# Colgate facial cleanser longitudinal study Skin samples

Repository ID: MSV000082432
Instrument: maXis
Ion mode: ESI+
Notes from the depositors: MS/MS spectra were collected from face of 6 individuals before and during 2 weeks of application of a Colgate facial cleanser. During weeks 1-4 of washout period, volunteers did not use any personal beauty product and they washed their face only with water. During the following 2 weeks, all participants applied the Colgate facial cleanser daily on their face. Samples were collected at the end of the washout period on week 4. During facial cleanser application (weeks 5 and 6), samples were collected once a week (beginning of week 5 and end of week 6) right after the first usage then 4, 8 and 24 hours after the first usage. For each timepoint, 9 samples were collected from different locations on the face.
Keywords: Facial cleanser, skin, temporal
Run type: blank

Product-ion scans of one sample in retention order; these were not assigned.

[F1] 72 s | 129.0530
129.053 100
112.073 8
111.981 5
110.059 8
85.033 7
83.075 10

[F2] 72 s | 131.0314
131.032 100
119.090 5
119.011 22
117.970 19
115.075 15
112.987 19
107.957 18
85.061 17

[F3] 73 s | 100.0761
100.076 100
91.548 12

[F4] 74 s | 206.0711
189.171 22
189.111 19
188.073 28
175.022 65
167.018 35
165.988 22
157.047 20
146.083 18
129.052 19
127.074 23
115.074 38
100.015 23
99.007 100
81.034 20

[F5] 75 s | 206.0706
188.096 6
176.027 44
175.019 84
165.034 44
165.005 31
163.148 34
163.125 23
150.018 30
134.017 26
114.979 17
99.004 100

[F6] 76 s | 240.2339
240.234 100
223.120 17
222.108 21
214.920 18
195.177 22
157.047 33
141.039 17
140.049 21
139.040 76
132.043 33
131.029 64
125.057 19
99.004 22
96.995 28

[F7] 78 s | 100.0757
100.076 100

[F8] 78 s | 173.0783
173.077 100
167.971 14
156.074 5
133.018 18
131.032 29
116.044 25
111.081 12
109.097 12

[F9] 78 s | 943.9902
943.992 100
704.081 6
619.318 8
581.271 6
451.971 5
283.237 7
267.129 9
194.113 6

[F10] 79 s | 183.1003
183.096 100
165.131 5
159.971 22
155.058 15
119.071 41
100.989 12

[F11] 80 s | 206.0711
189.112 26
189.075 21
176.022 12
175.023 100
157.051 19
140.030 8
137.076 16
129.092 17
123.082 9
117.018 17
116.984 11
100.006 11
99.004 97
83.089 19

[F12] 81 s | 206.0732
176.022 6
175.020 62
169.010 6
157.048 15
149.095 9
144.992 7
129.090 9
114.001 10
99.042 10
99.006 100
98.975 6
95.083 9
83.049 12
81.033 23

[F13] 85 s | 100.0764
100.246 4
100.108 17
100.076 100

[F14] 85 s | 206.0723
206.070 7
189.113 5
188.099 6
175.019 38
157.047 24
157.012 7
152.152 6
99.005 100
97.099 7
93.074 8

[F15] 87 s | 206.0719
206.070 7
191.123 7
191.094 6
189.144 5
189.044 4
188.044 5
184.017 8
177.028 8
175.023 34
99.041 8
99.005 100
81.032 15

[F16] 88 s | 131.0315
131.031 100
113.055 3

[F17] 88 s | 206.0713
189.110 7
182.989 8
175.024 41
133.013 10
130.979 13
99.006 100
81.032 8

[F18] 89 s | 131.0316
131.032 100
97.024 12

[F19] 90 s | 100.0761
100.114 13
100.073 100
100.040 14
99.089 31

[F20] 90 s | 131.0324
131.030 100
126.051 23
122.023 12
99.003 11

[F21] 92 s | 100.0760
100.115 10
100.076 100
100.052 2
99.079 8

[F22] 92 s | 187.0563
187.058 100
181.126 15
171.101 15
169.081 14
165.041 13
163.002 13
150.020 9
148.002 14
144.113 21
139.032 15
129.049 15
112.076 10
98.974 15
85.056 15

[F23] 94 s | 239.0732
216.025 9
213.968 7
193.159 13
190.972 7
181.016 8
166.019 10
163.075 12
139.042 7
131.072 15
131.033 100
115.113 14
115.009 10
111.084 18
96.995 21

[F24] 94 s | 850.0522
850.049 41
810.036 6
809.000 21
808.000 100
765.949 6
676.011 10
675.976 16
655.968 7
583.951 9
431.948 6
339.940 9
247.929 6
236.966 6
225.932 6

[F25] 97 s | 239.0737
229.071 9
221.186 6
221.155 23
217.038 10
205.197 12
205.157 9
194.163 12
193.193 10
157.050 7
139.040 26
131.031 100
111.116 13
106.036 10
96.998 3

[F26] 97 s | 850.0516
850.041 22
809.006 45
807.998 100
762.182 7
675.995 12
655.967 8
583.965 8
563.985 8
524.971 7
467.970 7
348.975 8
319.949 7
289.958 7
248.917 14

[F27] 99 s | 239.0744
221.188 8
215.989 7
196.952 11
180.104 24
171.094 6
159.002 15
147.982 9
143.990 7
139.043 38
138.995 13
135.114 6
131.031 100
96.994 34
87.046 10

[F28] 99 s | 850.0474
850.047 22
809.000 17
807.996 100
675.982 13
656.000 7
579.979 5
563.968 4
543.957 6
471.943 4
431.966 4
389.002 5
359.948 7
308.964 7
167.939 5

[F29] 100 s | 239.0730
221.159 10
197.152 10
197.043 10
195.187 10
184.970 11
181.080 10
139.042 37
132.038 12
131.030 100
131.005 11
123.062 13
97.106 13
96.998 15
95.081 12

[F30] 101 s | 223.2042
223.208 100
207.121 19
204.146 22
176.041 15
163.057 17
131.032 14
115.037 3
111.114 26

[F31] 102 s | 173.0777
173.080 100
167.016 22
157.095 14
156.106 22
150.989 17
143.996 15
127.081 19
113.995 16

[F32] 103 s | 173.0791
173.079 100
131.103 10
131.084 12
125.956 11
99.076 11
97.061 12

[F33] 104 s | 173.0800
173.078 100
157.121 7
156.098 7
155.111 20
132.001 5
131.973 4
131.027 11
127.075 10
115.010 8
114.972 6
98.974 13
75.046 7

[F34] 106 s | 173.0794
173.077 100
171.195 8
157.088 15
155.995 16
155.110 23
150.015 18
131.038 23
121.063 16

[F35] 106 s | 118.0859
118.087 100
101.060 20

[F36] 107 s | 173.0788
173.078 100
159.097 6
155.111 10
148.992 4
137.009 6
131.031 14

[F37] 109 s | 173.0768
173.079 100
157.122 15
155.070 14
150.013 12
139.110 18
116.985 16

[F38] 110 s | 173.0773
173.080 100
155.072 12
130.963 16

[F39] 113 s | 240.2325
240.229 97
225.010 12
223.182 13
223.122 37
183.986 13
179.065 20
172.033 10
139.044 51
137.136 17
131.032 100
121.099 17
111.081 14
96.994 13
79.057 14

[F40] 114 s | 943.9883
943.987 100
931.880 3
918.081 6
900.226 5
826.585 14
677.983 7
609.998 8
482.829 12
480.499 11
454.912 4
435.014 8
381.120 6

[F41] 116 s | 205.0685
205.070 50
175.024 36
157.051 9
153.089 4
152.998 4
151.148 5
131.037 5
129.989 4
117.014 11
114.088 4
100.972 7
100.014 5
99.005 100
75.046 5

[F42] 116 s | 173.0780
173.076 100
157.128 28
156.107 22
155.062 25
139.120 24
131.035 25

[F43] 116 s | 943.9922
943.999 100
825.078 10
784.951 13
721.980 7
682.962 5
497.212 16
453.939 13
255.756 6
201.929 13
153.997 6

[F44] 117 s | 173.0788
173.080 100
156.066 17
139.083 13
131.031 12
75.043 21

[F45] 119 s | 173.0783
173.080 100
157.148 4
157.086 26
153.048 4
151.027 10
146.123 8
131.032 16
113.063 11
97.989 13

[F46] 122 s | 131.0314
131.031 100
113.960 7
112.051 3
110.975 10
89.022 7

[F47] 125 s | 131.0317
131.032 100
113.058 22

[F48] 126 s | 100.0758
100.368 3
100.074 100
100.048 10

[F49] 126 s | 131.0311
131.029 100
103.099 11

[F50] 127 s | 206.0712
206.073 17
176.017 8
175.020 67
170.082 9
165.084 7
165.038 10
157.046 9
154.132 7
151.016 13
148.994 9
100.012 5
99.006 100
75.043 8

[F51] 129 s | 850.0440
850.040 18
809.008 14
808.000 100
694.001 5
675.968 6
655.966 6
563.955 8
451.944 5
369.126 5
359.956 7
299.918 6
258.961 5
245.941 5
234.970 6

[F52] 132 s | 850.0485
850.045 64
807.995 100
675.988 12
655.967 11
563.966 13
555.785 8
543.956 15
524.966 10
501.147 11
474.943 9
451.963 19
304.976 9
299.930 8
236.957 10

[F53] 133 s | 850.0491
850.042 74
809.992 13
809.014 20
808.006 100
675.995 21
564.972 10
543.987 11
451.948 9
339.942 10
299.927 15
246.920 19
240.003 10
238.954 10
227.927 11

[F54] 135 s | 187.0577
187.056 100
169.091 18
165.036 11
163.024 16
153.086 21
145.990 13
141.085 11
113.997 25
109.061 13

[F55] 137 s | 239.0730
233.073 12
223.167 14
223.118 26
203.142 20
185.089 4
180.095 12
167.022 12
162.080 4
149.044 17
139.048 17
133.028 13
131.070 11
131.030 100
96.995 10

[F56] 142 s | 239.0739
205.157 8
197.053 5
193.157 9
179.108 7
175.031 9
163.071 8
139.034 10
131.032 100
96.994 23

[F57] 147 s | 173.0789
173.078 100
167.021 10
155.099 8
155.039 11
150.994 11
133.019 8
118.984 11
113.956 12

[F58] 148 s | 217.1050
217.105 100
199.175 30
199.101 35
181.143 23
155.142 27
144.982 11
131.078 18
123.083 15

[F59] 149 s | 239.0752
223.188 7
205.119 14
199.037 4
187.145 11
181.085 10
167.015 12
158.063 9
149.099 14
132.029 8
131.030 100
111.078 17
96.994 8

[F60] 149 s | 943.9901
943.991 100
777.173 14
703.361 14
573.045 14
561.161 16
515.194 12
483.182 23
449.202 14
367.112 22
339.127 21
291.079 14
259.081 18
157.063 12
83.024 25
